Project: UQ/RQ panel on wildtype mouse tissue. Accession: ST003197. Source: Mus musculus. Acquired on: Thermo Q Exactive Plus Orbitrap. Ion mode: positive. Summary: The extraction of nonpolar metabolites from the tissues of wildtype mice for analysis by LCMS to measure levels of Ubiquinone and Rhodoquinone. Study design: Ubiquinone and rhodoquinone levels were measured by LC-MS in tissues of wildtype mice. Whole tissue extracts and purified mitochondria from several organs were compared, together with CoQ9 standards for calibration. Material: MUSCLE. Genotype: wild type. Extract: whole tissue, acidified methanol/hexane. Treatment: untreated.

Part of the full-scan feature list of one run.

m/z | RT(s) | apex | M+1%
788.600 | 526 | 3.0e4 | -
815.642 | 526 | 2.5e4 | -
797.642 | 526 | 2.3e4 | -
810.546 | 526 | 2.3e4 | -
674.498 | 526 | 2.0e4 | -
649.444 | 526 | 3.6e4 | -
967.694 | 526 | 3.2e4 | 60
793.566 | 526 | 2.8e4 | -
753.496 | 526 | 2.2e4 | -
956.727 | 526 | 2.1e4 | -
926.697 | 526 | 4.5e4 | -
947.702 | 526 | 3.8e4 | -
757.469 | 526 | 3.8e4 | -
803.606 | 526 | 3.3e4 | -
837.584 | 526 | 3.3e4 | -
693.467 | 526 | 2.9e4 | -
648.471 | 526 | 2.8e4 | -
814.645 | 526 | 2.8e4 | -
699.396 | 526 | 2.6e4 | -
631.477 | 526 | 2.6e4 | -
609.358 | 526 | 2.5e4 | -
769.595 | 526 | 2.5e4 | -
970.724 | 526 | 2.3e4 | -
929.685 | 526 | 5.3e4 | 57
813.610 | 526 | 4.9e4 | -
757.594 | 526 | 3.9e4 | -
963.728 | 526 | 3.3e4 | -
707.479 | 526 | 2.3e4 | -
755.566 | 526 | 2.1e4 | -
701.399 | 526 | 4.3e4 | -
605.410 | 526 | 3.4e4 | -
671.467 | 526 | 3.4e4 | -
955.733 | 526 | 2.8e4 | -
748.533 | 526 | 2.4e4 | -
877.757 | 526 | 2.1e4 | -
830.634 | 527 | 2.4e4 | -
899.747 | 527 | 5.3e4 | -
839.651 | 527 | 4.1e4 | -
952.703 | 527 | 3.9e4 | -
747.521 | 527 | 3.5e4 | -
903.651 | 527 | 3.2e4 | -
757.571 | 527 | 2.9e4 | -
771.605 | 527 | 2.3e4 | -
809.578 | 527 | 2.2e4 | -
783.608 | 527 | 2.1e4 | -
831.645 | 527 | 2.1e4 | -
942.718 | 527 | 2.5e4 | -
786.592 | 527 | 2.6e4 | -
838.610 | 528 | 2.5e4 | -
971.738 | 528 | 2.2e4 | -
785.571 | 528 | 3.6e4 | -
946.730 | 528 | 3.1e4 | -
659.531 | 528 | 2.6e4 | -
691.498 | 528 | 2.6e4 | -
802.614 | 528 | 2.6e4 | -
950.669 | 528 | 2.5e4 | -
811.583 | 528 | 3.7e4 | -
837.596 | 528 | 3.1e4 | -
757.444 | 528 | 4.1e4 | -
846.619 | 528 | 2.6e4 | -
650.443 | 528 | 2.1e4 | -
825.592 | 528 | 3.3e4 | -
954.727 | 528 | 3.3e4 | -
967.700 | 528 | 3.2e4 | -
769.608 | 528 | 3.0e4 | -
950.685 | 528 | 3.0e4 | -
880.635 | 528 | 3.0e4 | -
821.617 | 528 | 2.9e4 | -
609.354 | 528 | 2.5e4 | -
661.435 | 528 | 2.4e4 | -
970.724 | 528 | 2.3e4 | -
807.559 | 528 | 2.2e4 | -
904.652 | 528 | 2.2e4 | -
707.481 | 529 | 2.4e4 | -
928.712 | 529 | 4.9e4 | -
890.656 | 529 | 4.2e4 | -
802.604 | 529 | 3.9e4 | -
947.725 | 529 | 3.8e4 | -
946.722 | 529 | 3.7e4 | -
864.628 | 529 | 3.6e4 | -
930.694 | 529 | 3.1e4 | -
793.577 | 529 | 3.0e4 | -
900.662 | 529 | 2.8e4 | -
774.565 | 529 | 2.8e4 | -
955.721 | 529 | 2.5e4 | -
639.346 | 529 | 2.3e4 | -
743.572 | 529 | 2.0e4 | -
815.642 | 529 | 2.8e4 | -
671.461 | 529 | 2.6e4 | -
843.691 | 529 | 3.7e4 | -
639.411 | 529 | 2.6e4 | -
629.620 | 529 | 2.1e4 | -
730.553 | 529 | 2.0e4 | -
926.703 | 529 | 5.0e4 | -
645.447 | 529 | 3.0e4 | -
753.504 | 529 | 2.2e4 | -
878.751 | 529 | 2.0e4 | -
839.666 | 530 | 4.8e4 | -
945.731 | 530 | 4.3e4 | -
860.689 | 530 | 2.1e4 | -
888.745 | 530 | 3.1e4 | -
758.590 | 530 | 2.4e4 | -
635.450 | 530 | 2.4e4 | -
786.596 | 530 | 2.4e4 | -
874.805 | 530 | 2.3e4 | -
605.530 | 530 | 2.2e4 | -
737.545 | 530 | 2.1e4 | -
901.683 | 530 | 3.4e4 | -
814.644 | 530 | 3.1e4 | -
967.705 | 530 | 3.0e4 | -
969.738 | 530 | 2.8e4 | -
796.639 | 530 | 2.4e4 | -
879.608 | 530 | 4.7e4 | -
837.588 | 530 | 3.1e4 | -
946.731 | 530 | 2.9e4 | -
963.735 | 530 | 2.8e4 | -
948.710 | 530 | 2.5e4 | -
774.571 | 530 | 2.4e4 | -
699.394 | 530 | 2.2e4 | -
809.554 | 530 | 2.2e4 | 67
971.746 | 530 | 2.1e4 | -
688.526 | 531 | 2.6e4 | -
783.600 | 531 | 2.3e4 | 76
955.722 | 531 | 2.7e4 | -
844.700 | 531 | 2.3e4 | -
821.622 | 531 | 2.1e4 | -
899.722 | 531 | 5.1e4 | -
947.711 | 531 | 3.9e4 | -
803.602 | 531 | 3.2e4 | -
825.581 | 531 | 2.6e4 | -
659.515 | 531 | 2.4e4 | -
703.511 | 531 | 2.0e4 | -
952.711 | 532 | 2.6e4 | -
837.581 | 532 | 2.6e4 | -
786.599 | 532 | 2.7e4 | -
815.649 | 532 | 2.5e4 | -
737.546 | 532 | 2.4e4 | -
609.360 | 532 | 2.4e4 | 37
753.498 | 532 | 2.0e4 | 47
926.712 | 533 | 3.4e4 | -
649.449 | 533 | 3.7e4 | -
671.470 | 533 | 4.2e4 | -
616.626 | 533 | 4.0e4 | -
944.720 | 533 | 3.9e4 | -
675.502 | 533 | 3.8e4 | -
677.478 | 533 | 3.8e4 | -
965.726 | 533 | 3.7e4 | -
827.601 | 533 | 3.6e4 | -
969.737 | 533 | 3.6e4 | -
679.475 | 533 | 3.4e4 | -
618.620 | 533 | 2.8e4 | -
769.611 | 533 | 2.8e4 | -
971.734 | 533 | 2.7e4 | 88
755.569 | 533 | 2.6e4 | -
631.470 | 533 | 2.6e4 | -
846.621 | 533 | 2.5e4 | -
830.637 | 533 | 2.5e4 | -
823.578 | 533 | 2.4e4 | -
729.530 | 533 | 2.3e4 | -
798.675 | 533 | 2.2e4 | -
733.554 | 533 | 2.1e4 | -
855.640 | 533 | 5.6e4 | 79
949.686 | 533 | 5.6e4 | 53
899.726 | 533 | 5.5e4 | -
839.650 | 533 | 5.3e4 | -
929.685 | 533 | 5.2e4 | 59
926.705 | 533 | 4.9e4 | -
701.407 | 533 | 4.8e4 | 47
785.577 | 533 | 4.7e4 | 47
837.591 | 533 | 4.0e4 | -
811.581 | 533 | 3.8e4 | -
843.710 | 533 | 3.7e4 | -
952.705 | 533 | 3.7e4 | -
605.412 | 533 | 3.7e4 | -
902.686 | 533 | 3.4e4 | -
829.621 | 533 | 3.4e4 | -
643.356 | 533 | 3.4e4 | -
803.608 | 533 | 3.3e4 | -
957.708 | 533 | 3.3e4 | -
946.729 | 533 | 3.3e4 | -
759.582 | 533 | 3.1e4 | -
821.603 | 533 | 3.0e4 | -
971.748 | 533 | 2.9e4 | -
797.569 | 533 | 2.9e4 | -
629.618 | 533 | 2.9e4 | -
629.484 | 533 | 2.8e4 | 46
847.626 | 533 | 2.8e4 | 71
731.421 | 533 | 2.8e4 | -
838.626 | 533 | 2.5e4 | -
771.606 | 533 | 2.5e4 | -
833.425 | 533 | 2.4e4 | -
964.724 | 533 | 2.4e4 | -
796.643 | 533 | 2.3e4 | -
748.536 | 533 | 2.3e4 | -
777.568 | 533 | 2.2e4 | -
904.652 | 533 | 2.1e4 | -
977.703 | 533 | 2.1e4 | 60
818.473 | 533 | 2.0e4 | -
960.717 | 533 | 2.0e4 | -
814.641 | 533 | 3.6e4 | -
